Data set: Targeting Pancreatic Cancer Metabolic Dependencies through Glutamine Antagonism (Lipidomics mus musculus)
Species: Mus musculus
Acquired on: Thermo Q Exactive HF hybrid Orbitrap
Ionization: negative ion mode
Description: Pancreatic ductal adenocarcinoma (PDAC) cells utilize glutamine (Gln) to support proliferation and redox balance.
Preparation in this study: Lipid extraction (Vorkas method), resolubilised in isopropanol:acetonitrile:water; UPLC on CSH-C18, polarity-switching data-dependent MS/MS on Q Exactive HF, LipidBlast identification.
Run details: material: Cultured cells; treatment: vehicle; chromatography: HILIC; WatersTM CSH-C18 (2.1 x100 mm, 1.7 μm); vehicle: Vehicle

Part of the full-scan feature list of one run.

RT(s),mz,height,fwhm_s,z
210,450.3590,6.2e5,7,1
210,377.2728,1.7e5,8,1
210,484.3387,1.0e5,7,1
210,454.3459,7.5e4,8,1
210,467.3489,7.2e4,7,1
214,358.2965,2.9e5,6,1
218,582.3784,2.0e5,7,1
226,480.3099,1.0e5,7,1
227,439.3068,1.2e5,7,1
238,395.2957,1.0e5,7,1
239,415.3069,2.7e5,7,1
248,465.3045,3.7e6,7,1
248,550.2824,2.7e5,7,1
248,547.3080,2.2e5,7,1
248,533.2921,1.1e5,7,1
248,523.2631,8.9e4,7,1
261,449.3489,1.7e5,7,1
269,475.3645,8.2e4,7,1
278,386.3281,4.7e5,7,1
278,372.3123,1.6e5,7,1
278,362.2836,1.5e5,7,1
282,839.1246,1.2e5,7,1
294,363.2522,1.4e5,7,1
323,865.5045,8.5e4,7,1
336,791.4886,1.4e5,7,1
345,477.3801,9.7e4,6,1
380,365.2675,2.6e5,8,1
380,351.2519,1.4e5,8,1
380,368.2420,1.2e5,8,1
394,805.4889,1.2e5,9,1
417,734.4993,9.1e4,12,1
423,855.5046,8.7e4,8,1
430,819.5198,3.6e5,8,1
432,760.5147,1.3e5,8,1
435,881.5202,1.3e5,8,1
450,745.5040,3.2e5,8,1
457,795.5198,8.1e4,8,1
471,881.5204,8.7e4,8,1
472,831.5048,7.9e4,7,1
482,771.5197,1.1e5,12,1
484,907.5361,8.4e4,9,1
485,857.5202,1.2e5,9,1
493,807.5045,2.5e5,8,1
503,857.5198,6.2e5,8,1
506,732.4834,7.7e4,9,1
507,833.5202,7.3e5,9,1
516,733.5513,4.2e5,8,1
518,883.5356,1.2e6,9,1
518,965.5391,9.4e4,9,1
519,758.4988,1.1e5,13,1
523,909.5512,8.2e4,12,1
525,736.5144,7.1e5,8,1
525,719.4879,1.7e5,10,1
525,722.4987,1.2e5,8,1
537,759.5669,7.6e5,8,1
537,745.5513,1.1e5,8,1
541,745.5039,2.2e5,13,1
544,762.5299,1.7e6,9,1
544,748.5145,2.6e5,9,1
544,859.5352,2.2e5,15,1
544,830.5176,1.2e5,9,1
544,844.5328,1.1e5,9,1
552,883.5357,2.2e5,8,1
554,812.5463,8.2e4,8,1
558,759.5670,9.7e4,9,1
561,859.5352,2.2e5,9,1
562,747.5196,1.0e5,9,-
564,788.5457,1.5e6,9,1
564,774.5300,2.4e5,9,1
564,870.5487,1.1e5,8,1
564,856.5331,1.0e5,9,1
571,735.5669,7.3e4,8,1
573,838.5615,1.3e5,8,1
575,871.5347,1.1e5,7,1
577,885.5512,1.9e5,9,1
577,847.5352,7.5e4,9,1
578,843.5405,2.0e5,8,1
581,773.5351,4.4e5,10,1
583,645.4509,1.1e5,14,1
590,869.5562,7.0e5,10,1
594,747.5671,1.9e5,9,1
595,859.5356,8.1e4,9,1
600,671.4668,9.5e4,14,1
603,686.4776,1.2e5,9,1
604,814.5619,8.6e4,18,1
604,762.5302,7.6e4,12,1
604,750.5303,7.3e4,8,1
611,859.5356,3.1e5,13,1
612,736.4937,1.6e5,8,1
613,909.5515,2.5e5,8,1
618,722.5354,1.3e5,8,1
625,776.5460,1.7e5,10,1
626,885.5513,3.9e5,9,1
629,834.5306,2.5e5,8,-
640,835.5357,9.9e5,12,1
640,748.5510,1.5e5,23,1
640,917.5390,8.5e4,12,1
646,802.5618,1.3e5,9,1
656,885.5508,2.4e6,9,1
656,967.5541,1.9e5,9,1
657,861.5510,2.1e6,9,1
657,943.5539,1.7e5,9,1
657,499.3795,8.7e4,9,1
659,774.5664,1.0e5,10,1
660,782.4964,1.1e5,10,1
661,760.5144,7.4e5,10,1
663,911.5669,1.4e5,9,1
668,786.5302,2.9e5,18,1
674,810.5305,3.1e5,9,1
680,864.5774,8.8e4,8,1
681,836.5452,1.6e5,9,1
682,747.5194,6.6e5,11,1
682,846.5601,7.3e4,9,1
684,761.5819,7.0e6,8,1
684,747.5667,8.6e5,9,1
684,843.5849,4.4e5,9,1
684,829.5695,3.5e5,9,1
684,764.5565,2.1e5,8,1
684,737.5379,2.1e5,9,1
684,687.5449,1.9e5,8,1
684,911.5727,1.5e5,9,1
684,925.5886,9.9e4,10,1
684,819.5408,7.6e4,12,1
685,799.5277,9.8e4,9,1
685,887.5661,9.3e4,11,1
687,491.3595,1.4e5,21,1
690,861.5505,4.0e5,16,1
692,773.5345,1.7e5,24,1
693,505.3753,4.8e5,14,1
693,365.3425,3.7e5,9,1
693,377.2729,2.5e5,16,1
693,463.3283,2.0e5,14,1
693,433.3356,9.8e4,12,1
693,740.5016,8.9e4,7,1
693,367.2440,7.8e4,11,1
694,764.5457,9.6e5,9,1
694,750.5302,1.9e5,8,1
694,846.5483,1.3e5,8,1
694,832.5334,1.1e5,8,1
698,873.5510,1.6e5,9,1
706,796.6546,2.1e5,9,1
709,786.5304,7.6e4,20,1
711,748.5507,9.8e4,8,1
714,824.5818,8.8e4,9,1
715,871.5713,1.4e5,12,-
718,790.5610,4.1e6,11,1
718,776.5458,5.5e5,11,1
718,872.5633,2.6e5,11,1
718,858.5484,2.5e5,12,1
718,766.5169,1.4e5,12,1
718,793.5352,1.2e5,13,1
718,940.5516,1.0e5,13,1
723,774.5666,7.3e4,12,1
728,568.4950,8.7e4,9,1
730,887.5664,5.6e5,8,1
730,571.4694,2.8e5,9,1
730,544.4504,1.4e5,9,1
730,849.5505,1.4e5,9,1
731,840.5767,3.2e5,9,1
735,720.4981,1.6e5,9,1
738,824.6023,8.9e4,8,1
738,762.5663,8.3e4,12,1
739,816.5768,3.4e6,9,1
739,802.5613,4.4e5,9,1
739,898.5797,2.1e5,11,1
739,884.5641,2.1e5,9,1
739,792.5328,1.0e5,11,-
739,819.5511,8.9e4,11,1
739,786.5301,8.8e4,9,1
739,966.5673,8.3e4,11,1
743,861.5505,9.0e4,9,1
744,788.5242,1.1e5,15,1
750,866.5925,2.3e5,19,1
751,847.5715,1.8e5,16,1
751,812.5460,8.9e4,11,1
752,774.5299,9.7e4,11,1
755,871.5714,2.5e5,9,1
758,763.5978,1.6e6,9,1
758,570.4662,3.1e5,9,1
758,749.5823,2.0e5,9,1
758,594.5109,1.9e5,9,1
758,845.6010,1.3e5,9,1
758,580.4950,1.2e5,8,1
758,831.5855,1.0e5,9,1
759,597.4853,6.5e5,9,1
759,673.4820,1.1e5,17,1
761,758.5799,3.0e5,9,1
761,761.5542,2.4e5,9,1
761,734.5355,2.1e5,9,1
764,746.5353,9.7e4,12,1
769,722.5141,1.4e5,9,1
769,688.4931,1.4e5,9,1
777,699.4980,9.1e4,18,1
778,738.5091,3.2e5,8,1
781,748.5505,1.8e5,8,1
781,748.5297,7.6e4,10,1
784,597.4854,9.8e4,8,1
784,913.5823,8.9e4,8,1
785,714.5088,9.0e5,8,1
785,842.5926,2.5e5,13,1
785,796.5120,8.8e4,8,1
786,887.5665,1.9e6,6,1
786,850.5976,2.9e5,7,1
786,969.5697,1.6e5,6,1
787,778.5612,1.3e5,7,1
791,764.5246,7.0e5,10,1
791,846.5278,8.6e4,8,1
793,573.4852,1.2e5,7,1
795,876.6133,2.1e5,7,1
795,838.5611,1.1e5,7,1
797,811.6206,1.8e6,7,1
797,774.5661,4.7e5,7,1
797,797.6052,2.3e5,7,1
797,893.6241,1.6e5,6,1
797,879.6078,1.0e5,6,1
797,814.5952,8.5e4,7,1
798,750.5658,1.4e6,7,1
798,746.5139,1.2e6,6,1
798,824.5816,2.9e5,7,1
798,736.5506,2.0e5,7,1
798,832.5692,1.2e5,7,1
798,810.6145,1.1e5,7,-
798,828.5167,9.8e4,7,1
798,818.5530,7.6e4,7,1
800,842.5921,2.9e5,9,1
801,804.5767,6.2e5,7,1
801,790.5609,8.3e4,7,1
803,863.5658,5.6e6,5,1
803,945.5689,4.6e5,5,1
803,1027.5724,1.1e5,5,1
803,948.5437,8.8e4,5,1
803,921.5248,8.5e4,5,1
804,850.5974,1.5e5,11,1
804,696.4978,7.9e4,5,1
805,873.5866,7.4e4,12,1
806,772.5294,4.1e5,8,1
806,599.5006,1.1e5,8,1
806,901.5819,7.5e4,5,1
808,585.4849,2.2e5,5,1
808,868.6076,1.9e5,10,1
808,582.5104,1.2e5,7,1
808,558.4657,1.2e5,5,1
809,830.5922,5.9e5,7,1
809,760.5950,2.4e5,6,1
809,740.5243,2.2e5,10,1
809,844.5688,2.1e5,10,1
809,736.5505,1.8e5,6,1
809,913.5811,9.9e4,6,1
811,788.5449,6.3e6,6,1
811,776.5816,5.0e6,7,1
811,762.5660,6.5e5,7,1
811,810.5269,6.4e5,6,1
811,858.5846,3.5e5,9,1
811,752.5376,1.6e5,10,1
811,779.5563,1.5e5,19,1
811,892.5302,1.4e5,6,1
811,702.5447,8.7e4,7,1
811,846.5039,7.4e4,8,1
812,814.5608,2.4e5,6,1
814,748.5291,2.0e6,6,1
814,826.5973,1.9e6,6,1
814,812.5815,2.5e5,6,1
814,764.5242,2.1e5,6,1
814,830.5325,1.6e5,6,1
814,908.6007,1.5e5,6,1
814,894.5847,8.1e4,6,1
814,829.5722,7.7e4,12,-
814,802.5571,7.5e4,9,-
815,802.5972,2.0e6,6,1
815,788.5805,2.8e5,4,1
815,884.6005,1.7e5,7,1
815,800.5815,1.0e5,9,1
817,775.5495,1.4e6,7,1
817,774.5452,1.1e6,7,-
817,857.5523,1.1e5,7,1
817,920.6007,7.5e4,7,1
818,852.6129,1.7e6,7,1
818,889.5816,7.0e5,12,1
818,838.5973,2.5e5,7,1
818,709.5524,1.6e5,5,1
818,934.6165,1.5e5,7,1
818,856.5480,9.4e4,7,-
818,855.5874,8.0e4,7,1
818,828.5709,7.3e4,11,-
819,878.6287,3.7e5,7,1
819,740.5243,2.1e5,7,1
819,754.5012,9.5e4,6,-
819,408.1423,8.0e4,348,-
820,722.5136,5.2e6,6,1
820,672.4978,1.1e6,6,1
820,804.5166,4.2e5,6,1
820,409.1406,2.1e5,352,-
820,807.4913,1.3e5,10,1
820,702.5084,1.2e5,7,1
820,886.5196,7.5e4,6,-
822,892.6083,3.1e5,6,1
822,659.5026,2.3e5,10,1
822,648.4978,7.9e4,6,1
823,748.5291,2.1e6,7,1
823,842.5921,3.1e5,7,1
823,873.5867,2.7e5,4,-
823,752.5227,2.0e5,4,-
823,766.5397,1.4e5,8,1
823,764.5821,1.3e5,6,-
825,698.5135,3.4e5,9,1
825,728.5242,2.0e5,7,1
825,830.5326,2.0e5,7,1
825,815.5642,9.7e4,7,-
825,870.5846,8.4e4,7,1
826,789.6135,5.2e5,6,1
826,894.6217,9.5e4,9,-
826,685.5182,8.7e4,9,-
827,792.5766,2.7e6,6,1
827,868.6080,3.6e5,7,-
827,778.5605,3.3e5,6,-
827,875.5836,1.1e5,6,1
827,860.5636,1.1e5,6,-
829,674.5133,2.0e6,7,1
829,756.5166,1.8e5,7,1
829,814.5968,1.3e5,7,1
829,827.6010,8.0e4,7,-
831,724.5291,5.7e6,7,1
831,915.5973,9.8e4,7,1
833,818.5922,1.7e7,8,1
833,750.5446,4.8e6,8,1
833,505.3750,1.9e6,36,1
833,804.5768,1.8e6,8,1
833,700.5291,1.2e6,8,1
833,900.5951,1.1e6,8,1
833,491.3593,6.8e5,65,1
833,794.5479,4.1e5,8,1
833,821.5667,4.0e5,11,1
833,886.5794,3.4e5,8,1
833,832.5475,3.0e5,8,1
833,744.5553,2.3e5,8,1
833,849.5863,2.2e5,8,1
833,407.1400,1.6e5,348,-
833,982.5980,1.2e5,8,1
833,597.4737,1.2e5,8,1
833,760.5297,1.0e5,9,1
833,405.1401,1.0e5,196,-
833,968.5824,9.6e4,8,1
833,1014.8113,8.6e4,8,1
833,782.5324,8.0e4,8,1
833,976.5817,7.9e4,8,-
833,876.5515,7.5e4,8,1
833,819.0021,7.4e4,8,-
834,776.5606,8.4e5,8,1
834,790.5399,7.9e5,6,1
834,463.3281,6.2e5,63,1
834,764.5813,3.4e5,6,1
834,449.3123,2.3e5,47,1
834,419.3198,9.8e4,66,1
834,587.5079,9.7e4,40,1
834,815.6292,9.3e4,11,1
834,842.6478,7.5e4,6,-
837,868.6075,1.2e6,7,1
837,740.5242,1.6e5,7,1
837,445.3537,1.2e5,65,1
837,840.5767,9.7e4,7,1
837,854.5917,8.9e4,11,-
837,393.3737,7.3e4,5,-
838,844.6077,1.2e7,9,1
838,367.3579,1.4e6,7,1
838,830.5926,1.3e6,7,1
838,790.5974,9.4e5,9,1
838,926.6111,8.2e5,7,1
838,828.6133,5.5e5,7,1
838,894.6236,3.9e5,7,1
838,820.5638,3.3e5,7,-
838,912.5957,3.3e5,7,1
838,847.5820,3.3e5,7,1
838,736.5292,1.5e5,9,-
838,770.5714,1.2e5,7,1
838,1008.6144,9.8e4,7,1
838,994.5983,8.9e4,7,1
838,902.5668,8.9e4,7,1
838,929.5860,8.5e4,7,-
838,1002.5971,7.2e4,9,1
840,774.5659,4.8e5,6,1
840,852.6336,4.7e5,6,1
840,748.5291,3.1e5,6,1
840,766.5390,2.3e5,6,1
840,628.5160,2.2e5,5,-
840,612.5210,1.7e5,5,-
840,792.7457,1.3e5,5,-
841,599.5006,5.2e6,6,1
841,596.5264,4.3e6,5,1
841,572.4818,3.1e6,6,1
841,582.5105,1.7e6,5,1
841,536.5047,8.2e5,5,1
841,620.5373,2.6e5,6,1
841,701.5132,2.3e5,9,1
841,696.4882,2.0e5,6,1
841,840.6133,1.0e5,6,1
841,762.5449,9.9e4,6,1
841,820.7771,8.9e4,6,-
843,816.6134,3.1e5,6,1
843,878.6498,1.7e5,10,1
843,806.5929,1.3e5,7,1
